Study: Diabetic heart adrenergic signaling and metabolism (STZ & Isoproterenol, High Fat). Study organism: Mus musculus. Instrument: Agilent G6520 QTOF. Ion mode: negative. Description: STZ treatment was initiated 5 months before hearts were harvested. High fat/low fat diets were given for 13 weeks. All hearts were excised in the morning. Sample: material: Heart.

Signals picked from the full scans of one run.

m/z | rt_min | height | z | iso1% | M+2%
769.072 | 20.80 | 7.9e2 | - | - | -
544.002 | 20.81 | 1.2e3 | - | - | -
435.981 | 20.81 | 1.1e3 | - | - | -
283.268 | 20.81 | 8.2e2 | - | - | -
351.859 | 20.81 | 7.9e2 | - | - | -
959.972 | 20.81 | 7.9e2 | - | - | -
150.043 | 20.83 | 1.7e3 | - | - | -
462.004 | 20.83 | 9.0e2 | - | - | -
282.085 | 20.83 | 8.4e2 | - | - | -
691.977 | 20.85 | 8.5e2 | - | - | -
319.046 | 20.85 | 7.8e2 | - | - | -
473.276 | 20.86 | 9.1e2 | - | - | -
443.990 | 20.88 | 1.1e3 | - | - | -
488.283 | 20.88 | 1.0e3 | - | - | -
603.962 | 20.88 | 8.8e2 | - | - | -
477.270 | 20.89 | 8.9e2 | - | - | -
192.912 | 20.93 | 1.4e3 | - | - | -
491.268 | 20.93 | 8.7e2 | - | - | -
958.235 | 20.93 | 8.0e2 | - | - | -
465.255 | 20.93 | 7.0e2 | - | - | -
504.296 | 20.94 | 8.5e2 | - | - | -
450.315 | 20.96 | 8.1e2 | - | - | -
283.264 | 20.96 | 8.1e2 | - | - | -
330.923 | 20.98 | 7.5e2 | - | - | -
314.911 | 20.98 | 6.9e2 | - | - | -
195.032 | 20.99 | 9.2e2 | - | - | -
208.074 | 20.99 | 7.7e2 | - | - | -
159.894 | 20.99 | 7.4e2 | - | - | -
270.896 | 21.01 | 1.3e3 | - | - | -
275.882 | 21.01 | 7.3e2 | - | - | -
617.346 | 21.01 | 6.8e2 | - | - | -
473.282 | 21.03 | 9.9e2 | - | - | -
476.335 | 21.03 | 7.9e2 | - | - | -
293.893 | 21.06 | 1.6e3 | - | - | -
390.255 | 21.06 | 1.2e3 | - | - | -
259.923 | 21.08 | 1.3e3 | - | - | -
504.306 | 21.08 | 8.8e2 | - | - | -
211.930 | 21.08 | 7.0e2 | - | - | -
314.905 | 21.09 | 1.2e3 | - | - | -
462.273 | 21.09 | 1.1e3 | - | - | -
325.022 | 21.11 | 1.4e3 | - | - | -
330.920 | 21.11 | 9.7e2 | - | - | -
297.823 | 21.11 | 8.6e2 | - | - | -
370.871 | 21.13 | 1.3e3 | - | - | -
442.868 | 21.13 | 9.6e2 | - | - | -
488.289 | 21.14 | 9.8e2 | - | - | -
397.865 | 21.14 | 7.8e2 | - | - | -
176.903 | 21.16 | 1.7e3 | - | - | -
459.309 | 21.19 | 8.0e2 | - | - | -
474.848 | 21.19 | 7.8e2 | - | - | -
473.277 | 21.24 | 8.2e2 | - | - | -
412.827 | 21.26 | 7.3e2 | - | - | -
235.923 | 21.28 | 9.0e2 | - | - | -
488.284 | 21.28 | 8.8e2 | - | - | -
339.035 | 21.28 | 8.0e2 | - | - | -
216.915 | 21.28 | 7.0e2 | - | - | -
398.865 | 21.29 | 9.1e2 | - | - | -
155.948 | 21.31 | 1.6e3 | - | - | -
352.860 | 21.31 | 1.5e3 | - | - | -
477.269 | 21.31 | 9.7e2 | - | - | -
289.911 | 21.34 | 1.4e3 | - | - | -
247.049 | 21.34 | 1.3e3 | - | - | -
270.899 | 21.34 | 9.6e2 | - | - | -
247.045 | 21.36 | 1.4e3 | - | - | -
390.252 | 21.36 | 1.1e3 | - | - | -
423.276 | 21.36 | 1.0e3 | - | - | -
325.019 | 21.38 | 1.7e3 | - | - | -
370.870 | 21.38 | 1.6e3 | 1 | 31 | -
408.283 | 21.38 | 1.2e3 | - | - | -
297.826 | 21.38 | 7.3e2 | - | - | -
173.077 | 21.38 | 6.9e2 | - | - | -
448.276 | 21.38 | 6.9e2 | - | - | -
275.220 | 21.39 | 1.7e3 | - | - | -
314.905 | 21.39 | 1.1e3 | - | - | -
138.940 | 21.39 | 8.7e2 | - | - | -
432.266 | 21.39 | 7.4e2 | - | - | -
208.073 | 21.39 | 7.1e2 | - | - | -
450.305 | 21.39 | 6.9e2 | - | - | -
259.923 | 21.41 | 1.5e3 | - | - | -
335.903 | 21.41 | 1.3e3 | - | - | -
249.037 | 21.43 | 9.2e2 | - | - | -
268.902 | 21.44 | 1.3e3 | - | - | -
408.280 | 21.46 | 1.2e3 | - | - | -
380.906 | 21.46 | 8.6e2 | - | - | -
444.245 | 21.46 | 7.4e2 | - | - | -
260.919 | 21.48 | 1.1e3 | - | - | -
189.041 | 21.48 | 8.7e2 | - | - | -
278.156 | 21.49 | 8.4e2 | - | - | -
490.286 | 21.49 | 7.1e2 | - | - | -
311.910 | 21.51 | 8.1e2 | - | - | -
477.279 | 21.52 | 7.2e2 | - | - | -
160.963 | 21.54 | 8.2e2 | - | - | -
334.953 | 21.54 | 7.4e2 | - | - | -
195.047 | 21.56 | 1.4e3 | - | - | -
491.277 | 21.56 | 7.0e2 | - | - | -
516.938 | 21.57 | 1.1e3 | - | - | -
595.004 | 21.59 | 1.6e3 | 1 | 21 | -
374.978 | 21.59 | 1.5e3 | - | - | -
394.956 | 21.59 | 1.4e3 | - | - | -
352.998 | 21.59 | 9.6e2 | - | - | -
514.946 | 21.59 | 9.5e2 | 1 | 54 | -
138.981 | 21.59 | 9.3e2 | - | - | -
574.994 | 21.59 | 8.3e2 | - | - | -
395.867 | 21.59 | 8.1e2 | - | - | -
362.048 | 21.59 | 7.9e2 | - | - | -
504.294 | 21.59 | 7.0e2 | - | - | -
438.961 | 21.61 | 1.4e3 | - | - | -
278.993 | 21.61 | 1.4e3 | - | - | -
588.994 | 21.61 | 9.8e2 | - | - | -
534.811 | 21.61 | 9.3e2 | - | - | -
340.977 | 21.61 | 7.9e2 | - | - | -
191.022 | 21.61 | 7.3e2 | - | - | -
354.960 | 21.62 | 1.7e3 | - | - | -
474.845 | 21.62 | 1.3e3 | - | - | -
430.972 | 21.62 | 9.0e2 | - | - | -
317.975 | 21.62 | 7.2e2 | - | - | -
610.975 | 21.62 | 7.1e2 | - | - | -
248.977 | 21.62 | 6.9e2 | - | - | -
176.901 | 21.64 | 1.6e3 | - | - | -
400.974 | 21.64 | 1.1e3 | - | - | -
959.973 | 21.64 | 1.0e3 | - | - | -
575.002 | 21.64 | 8.4e2 | - | - | -
96.971 | 21.66 | 1.3e3 | - | - | -
278.990 | 21.66 | 1.3e3 | - | - | -
299.001 | 21.66 | 8.7e2 | - | - | -
515.282 | 21.66 | 7.1e2 | - | - | -
334.951 | 21.67 | 9.4e2 | - | - | -
456.833 | 21.67 | 7.1e2 | - | - | -
289.043 | 21.71 | 1.0e3 | - | - | -
356.973 | 21.71 | 8.4e2 | - | - | -
473.283 | 21.71 | 8.4e2 | - | - | -
229.013 | 21.72 | 1.3e3 | - | - | -
198.998 | 21.72 | 1.3e3 | - | - | -
283.268 | 21.72 | 7.0e2 | - | - | -
311.904 | 21.74 | 1.3e3 | - | - | -
440.874 | 21.74 | 1.1e3 | - | - | -
289.909 | 21.74 | 1.1e3 | - | - | -
365.891 | 21.74 | 6.9e2 | - | - | -
366.892 | 21.76 | 1.5e3 | - | - | -
314.907 | 21.76 | 9.0e2 | - | - | -
488.285 | 21.76 | 8.5e2 | - | - | -
116.959 | 21.77 | 1.6e3 | - | - | -
276.933 | 21.77 | 7.5e2 | - | - | -
266.989 | 21.77 | 7.4e2 | - | - | -
203.057 | 21.79 | 8.8e2 | - | - | -
333.023 | 21.81 | 1.1e3 | - | - | -
174.058 | 21.84 | 8.1e2 | - | - | -
117.016 | 21.86 | 8.4e2 | - | - | -
130.025 | 21.86 | 8.2e2 | - | - | -
67.020 | 21.87 | 1.5e3 | - | - | -
463.271 | 21.87 | 1.2e3 | - | - | -
828.989 | 21.87 | 7.0e2 | - | - | -
415.017 | 21.89 | 7.2e2 | - | - | -
275.221 | 21.91 | 1.5e3 | - | - | -
248.978 | 21.91 | 1.0e3 | - | - | -
197.959 | 21.91 | 8.4e2 | - | - | -
234.985 | 21.91 | 8.0e2 | - | - | -
134.042 | 21.92 | 1.2e3 | - | - | -
228.969 | 21.92 | 1.1e3 | - | - | -
426.095 | 21.92 | 8.4e2 | - | - | -
432.266 | 21.92 | 8.3e2 | - | - | -
270.959 | 21.92 | 7.8e2 | - | - | -
503.282 | 21.94 | 1.0e3 | - | - | -
438.090 | 21.96 | 1.1e3 | - | - | -
493.132 | 21.96 | 9.9e2 | - | - | -
330.916 | 21.96 | 9.4e2 | - | - | -
424.098 | 21.96 | 8.5e2 | - | - | -
415.023 | 21.96 | 7.2e2 | - | - | -
108.991 | 21.97 | 7.7e2 | - | - | -
259.923 | 21.99 | 1.3e3 | - | - | -
489.057 | 21.99 | 1.2e3 | - | - | -
377.996 | 21.99 | 1.2e3 | - | - | -
380.909 | 21.99 | 7.2e2 | - | - | -
173.076 | 22.01 | 7.4e2 | - | - | -
432.940 | 22.02 | 1.0e3 | - | - | -
247.047 | 22.02 | 8.1e2 | - | - | -
484.965 | 22.04 | 1.6e3 | - | - | -
692.013 | 22.04 | 9.9e2 | - | - | -
379.990 | 22.06 | 7.1e2 | - | - | -
705.984 | 22.07 | 1.5e3 | - | - | -
174.961 | 22.07 | 1.3e3 | - | - | -
664.986 | 22.07 | 1.1e3 | - | - | -
750.050 | 22.07 | 1.0e3 | - | - | -
426.023 | 22.07 | 8.8e2 | - | - | -
241.978 | 22.07 | 6.9e2 | - | - | -
657.975 | 22.09 | 1.4e3 | - | - | -
272.957 | 22.09 | 1.0e3 | - | - | -
509.959 | 22.09 | 1.0e3 | - | - | -
210.931 | 22.09 | 9.7e2 | - | - | -
176.930 | 22.09 | 7.8e2 | - | - | -
828.998 | 22.09 | 7.5e2 | - | - | -
679.968 | 22.11 | 1.6e3 | 1 | 27 | -
697.997 | 22.11 | 9.6e2 | - | - | -
259.923 | 22.11 | 8.4e2 | - | - | -
413.078 | 22.11 | 7.5e2 | - | - | -
764.549 | 22.11 | 7.2e2 | - | - | -
176.982 | 22.11 | 7.2e2 | - | - | -
488.284 | 22.11 | 7.2e2 | - | - | -
489.280 | 22.17 | 1.4e3 | - | - | -
477.269 | 22.17 | 8.2e2 | - | - | -
950.038 | 22.17 | 7.3e2 | - | - | -
928.059 | 22.19 | 1.6e3 | 1 | 35 | -
452.949 | 22.19 | 1.5e3 | 1 | 25 | -
229.012 | 22.19 | 6.9e2 | - | - | -
340.937 | 22.20 | 1.1e3 | - | - | -
199.000 | 22.20 | 1.0e3 | - | - | -
340.941 | 22.22 | 1.7e3 | - | - | -
444.915 | 22.22 | 1.4e3 | - | - | -
304.919 | 22.22 | 1.0e3 | - | - | -
691.981 | 22.22 | 6.8e2 | - | - | -
434.297 | 22.24 | 1.0e3 | - | - | -
447.278 | 22.24 | 1.0e3 | - | - | -
418.919 | 22.24 | 1.0e3 | - | - | -
447.273 | 22.25 | 8.9e2 | - | - | -
350.999 | 22.27 | 1.0e3 | - | - | -
273.884 | 22.27 | 9.8e2 | - | - | -
176.896 | 22.29 | 8.0e2 | - | - | -
152.985 | 22.30 | 1.1e3 | - | - | -
408.281 | 22.30 | 7.6e2 | - | - | -
395.869 | 22.30 | 7.4e2 | - | - | -
503.277 | 22.34 | 1.1e3 | - | - | -
195.907 | 22.34 | 9.0e2 | - | - | -
325.020 | 22.34 | 8.6e2 | - | - | -
313.907 | 22.34 | 7.6e2 | - | - | -
377.029 | 22.35 | 1.1e3 | - | - | -
216.915 | 22.35 | 8.1e2 | - | - | -
358.885 | 22.35 | 6.8e2 | - | - | -
370.875 | 22.37 | 1.2e3 | - | - | -
247.044 | 22.37 | 1.1e3 | - | - | -
474.843 | 22.37 | 1.1e3 | - | - | -
365.892 | 22.37 | 7.8e2 | - | - | -
352.860 | 22.40 | 1.3e3 | - | - | -
177.041 | 22.40 | 7.6e2 | - | - | -
332.917 | 22.40 | 7.5e2 | - | - | -
314.907 | 22.44 | 1.6e3 | - | - | -
380.904 | 22.45 | 8.2e2 | - | - | -
318.890 | 22.47 | 1.0e3 | - | - | -
447.273 | 22.47 | 9.8e2 | - | - | -
449.296 | 22.52 | 1.1e3 | - | - | -
276.933 | 22.52 | 9.9e2 | - | - | -
268.903 | 22.54 | 1.0e3 | - | - | -
313.911 | 22.54 | 7.6e2 | - | - | -
338.898 | 22.55 | 1.5e3 | - | - | -
275.107 | 22.55 | 9.5e2 | - | - | -
188.941 | 22.55 | 7.5e2 | - | - | -
358.881 | 22.57 | 7.7e2 | - | - | -
289.910 | 22.59 | 1.0e3 | - | - | -
456.834 | 22.59 | 7.4e2 | - | - | -
488.280 | 22.60 | 6.9e2 | - | - | -
412.824 | 22.60 | 6.9e2 | - | - | -
449.290 | 22.62 | 1.3e3 | - | - | -
247.047 | 22.62 | 1.1e3 | - | - | -
435.281 | 22.62 | 7.0e2 | - | - | -
209.935 | 22.64 | 1.1e3 | - | - | -
290.907 | 22.64 | 1.0e3 | - | - | -
477.269 | 22.64 | 8.4e2 | - | - | -
325.020 | 22.64 | 7.2e2 | - | - | -
313.908 | 22.65 | 9.0e2 | - | - | -
390.253 | 22.65 | 7.3e2 | - | - | -
197.959 | 22.67 | 7.6e2 | - | - | -
318.885 | 22.69 | 9.3e2 | - | - | -
439.877 | 22.69 | 7.2e2 | - | - | -
146.029 | 22.69 | 7.2e2 | - | - | -
276.931 | 22.70 | 8.9e2 | - | - | -
461.273 | 22.72 | 1.7e3 | - | - | -
260.922 | 22.75 | 1.2e3 | - | - | -
338.895 | 22.77 | 1.6e3 | - | - | -
235.917 | 22.79 | 8.3e2 | - | - | -
236.915 | 22.82 | 7.8e2 | - | - | -
426.905 | 22.83 | 1.4e3 | - | - | -
348.926 | 22.83 | 1.4e3 | - | - | -
394.921 | 22.83 | 9.7e2 | - | - | -
268.920 | 22.83 | 9.1e2 | - | - | -
275.017 | 22.83 | 8.0e2 | - | - | -
361.039 | 22.85 | 1.3e3 | - | - | -
376.912 | 22.85 | 1.0e3 | - | - | -
167.091 | 22.85 | 7.5e2 | - | - | -
204.922 | 22.85 | 7.2e2 | - | - | -
138.928 | 22.87 | 1.5e3 | - | - | -
460.874 | 22.87 | 1.4e3 | - | - | -
556.861 | 22.87 | 9.8e2 | - | - | -
496.893 | 22.87 | 7.4e2 | - | - | -
711.940 | 22.87 | 7.4e2 | - | - | -
138.932 | 22.88 | 1.3e3 | - | - | -
488.287 | 22.88 | 6.9e2 | - | - | -
434.298 | 22.92 | 7.6e2 | - | - | -
294.892 | 22.93 | 1.2e3 | - | - | -
176.924 | 22.93 | 7.2e2 | - | - | -
275.022 | 22.93 | 6.8e2 | - | - | -
380.908 | 22.97 | 1.2e3 | - | - | -
408.282 | 22.98 | 7.9e2 | - | - | -
325.020 | 22.98 | 7.3e2 | - | - | -
247.045 | 23.02 | 1.1e3 | - | - | -
350.860 | 23.02 | 9.9e2 | - | - | -
268.904 | 23.03 | 8.3e2 | - | - | -
390.257 | 23.05 | 9.5e2 | - | - | -
311.908 | 23.07 | 1.4e3 | - | - | -
120.039 | 23.07 | 8.7e2 | - | - | -
230.918 | 23.10 | 1.1e3 | - | - | -
197.956 | 23.10 | 6.9e2 | - | - | -
174.060 | 23.12 | 1.1e3 | - | - | -
442.870 | 23.12 | 9.3e2 | - | - | -
412.823 | 23.12 | 7.2e2 | - | - | -
268.901 | 23.13 | 1.0e3 | - | - | -
188.941 | 23.13 | 7.3e2 | - | - | -
435.280 | 23.13 | 7.0e2 | - | - | -
314.907 | 23.15 | 1.6e3 | - | - | -
318.889 | 23.20 | 9.9e2 | - | - | -
313.913 | 23.20 | 8.8e2 | - | - | -
456.832 | 23.20 | 7.7e2 | - | - | -
260.919 | 23.22 | 1.3e3 | - | - | -
294.891 | 23.23 | 1.4e3 | - | - | -
365.892 | 23.23 | 7.2e2 | - | - | -
338.898 | 23.25 | 1.7e3 | - | - | -
176.979 | 23.25 | 7.8e2 | - | - | -
578.812 | 23.27 | 7.5e2 | - | - | -
192.070 | 23.27 | 7.5e2 | - | - | -
255.236 | 23.27 | 7.3e2 | - | - | -
358.885 | 23.27 | 7.0e2 | - | - | -
293.892 | 23.28 | 1.7e3 | - | - | -
290.906 | 23.30 | 9.9e2 | - | - | -
176.919 | 23.30 | 9.5e2 | - | - | -
711.936 | 23.30 | 7.2e2 | - | - | -
134.894 | 23.32 | 1.0e3 | - | - | -
276.932 | 23.32 | 9.7e2 | - | - | -
1040.036 | 23.32 | 8.3e2 | - | - | -
447.274 | 23.32 | 7.6e2 | - | - | -
137.937 | 23.32 | 7.2e2 | - | - | -
260.922 | 23.33 | 1.2e3 | - | - | -
138.940 | 23.33 | 1.0e3 | - | - | -
289.910 | 23.33 | 1.0e3 | - | - | -
216.918 | 23.33 | 8.3e2 | - | - | -
440.875 | 23.35 | 1.5e3 | - | - | -
423.277 | 23.35 | 8.6e2 | - | - | -
313.907 | 23.35 | 8.3e2 | - | - | -
939.001 | 23.38 | 8.9e2 | - | - | -
332.914 | 23.38 | 8.5e2 | - | - | -
254.961 | 23.40 | 1.1e3 | - | - | -
268.904 | 23.40 | 1.0e3 | - | - | -
255.233 | 23.43 | 8.8e2 | - | - | -
177.038 | 23.43 | 7.7e2 | - | - | -
463.269 | 23.45 | 9.3e2 | - | - | -
290.902 | 23.45 | 8.9e2 | - | - | -
294.995 | 23.45 | 7.0e2 | - | - | -
436.973 | 23.48 | 6.9e2 | - | - | -
428.842 | 23.48 | 6.9e2 | - | - | -
434.298 | 23.50 | 8.0e2 | - | - | -
247.045 | 23.51 | 7.6e2 | - | - | -
358.881 | 23.51 | 6.9e2 | - | - | -
594.774 | 23.53 | 9.0e2 | - | - | -
358.876 | 23.55 | 7.9e2 | - | - | -
195.911 | 23.56 | 8.8e2 | - | - | -
507.972 | 23.56 | 8.8e2 | - | - | -
621.967 | 23.56 | 7.9e2 | - | - | -
455.836 | 23.56 | 7.3e2 | - | - | -
583.975 | 23.58 | 1.3e3 | - | - | -
134.048 | 23.58 | 9.3e2 | - | - | -
517.846 | 23.60 | 8.6e2 | - | - | -
589.960 | 23.61 | 1.4e3 | 1 | 34 | -
558.065 | 23.61 | 1.3e3 | - | - | -
195.908 | 23.61 | 1.1e3 | - | - | -
536.808 | 23.61 | 9.9e2 | - | - | -
533.814 | 23.61 | 9.4e2 | - | - | -
638.785 | 23.61 | 8.0e2 | 1 | 62 | -
711.942 | 23.61 | 8.0e2 | - | - | -
579.818 | 23.61 | 7.8e2 | - | - | -
719.122 | 23.61 | 7.6e2 | - | - | -
457.832 | 23.61 | 7.5e2 | - | - | -
897.009 | 23.61 | 7.5e2 | - | - | -
476.843 | 23.63 | 1.4e3 | - | - | -
467.979 | 23.63 | 1.1e3 | - | - | -
328.045 | 23.63 | 1.0e3 | - | - | -
641.943 | 23.63 | 1.0e3 | - | - | -
685.949 | 23.63 | 8.2e2 | - | - | -
594.780 | 23.63 | 7.4e2 | - | - | -
475.845 | 23.65 | 1.6e3 | - | - | -
603.959 | 23.65 | 1.4e3 | - | - | -
511.987 | 23.65 | 1.2e3 | - | - | -
535.811 | 23.65 | 1.2e3 | - | - | -
473.848 | 23.65 | 1.0e3 | - | - | -
294.994 | 23.65 | 8.8e2 | - | - | -
229.014 | 23.65 | 7.9e2 | - | - | -
578.818 | 23.66 | 1.6e3 | - | - | -
518.851 | 23.66 | 1.1e3 | - | - | -
273.884 | 23.66 | 1.1e3 | - | - | -
429.030 | 23.66 | 9.6e2 | - | - | -
500.841 | 23.66 | 9.1e2 | - | - | -
430.833 | 23.66 | 8.2e2 | - | - | -
828.991 | 23.66 | 7.4e2 | - | - | -
412.826 | 23.68 | 1.7e3 | - | - | -
275.107 | 23.68 | 8.9e2 | - | - | -
275.018 | 23.68 | 7.5e2 | - | - | -
450.949 | 23.68 | 7.1e2 | - | - | -
458.923 | 23.70 | 1.6e3 | - | - | -
766.015 | 23.70 | 1.2e3 | - | - | -
430.838 | 23.70 | 8.2e2 | - | - | -
229.011 | 23.70 | 7.9e2 | - | - | -
111.010 | 23.70 | 7.1e2 | - | - | -
192.069 | 23.71 | 8.0e2 | - | - | -
294.891 | 23.73 | 1.4e3 | - | - | -
